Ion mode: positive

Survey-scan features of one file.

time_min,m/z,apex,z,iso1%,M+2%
11.68,505.257,6.4e1,-,-,-
11.69,354.280,1.2e2,-,-,-
11.69,568.240,5.9e1,-,-,-
11.69,497.311,5.4e1,-,-,-
11.69,569.235,4.2e1,-,-,-
11.69,469.115,2.2e1,-,-,-
11.69,636.188,1.7e1,-,-,-
11.69,617.253,1.4e1,-,-,-
11.69,100.009,8.0e0,-,-,-
11.69,102.034,6.1e0,-,-,-
11.70,186.968,4.2e1,-,-,-
11.70,112.959,1.3e1,-,-,-
11.70,173.010,7.1e0,-,-,-
11.71,561.179,4.9e1,-,-,-
11.71,155.000,3.0e1,-,-,-
11.71,112.515,1.3e1,-,-,-
11.72,407.199,1.5e1,-,-,-
11.73,130.974,2.3e1,-,-,-
11.75,527.249,1.2e2,-,-,-
11.75,501.263,1.4e1,-,-,-
11.75,163.986,9.7e0,-,-,-
11.75,100.510,4.7e1,-,-,-
11.75,114.076,1.2e1,-,-,-
11.76,661.104,1.1e1,-,-,-
11.77,529.255,9.9e1,-,-,-
11.77,143.006,1.0e1,-,-,-
11.78,527.241,1.0e2,-,-,-
11.78,579.280,8.6e1,-,-,-
11.78,112.522,1.9e1,-,-,-
11.79,141.968,7.3e1,-,-,-
11.79,415.236,7.6e0,-,-,-
11.80,530.258,3.0e1,-,-,-
11.80,336.270,9.6e1,-,-,-
11.80,128.955,3.9e1,-,-,-
11.80,143.964,3.6e1,-,-,-
11.80,601.262,3.0e1,-,-,-
11.80,112.965,1.1e1,-,-,-
11.81,113.017,2.0e1,-,-,-
11.81,101.076,1.7e1,-,-,-
11.82,111.525,3.7e1,-,-,-
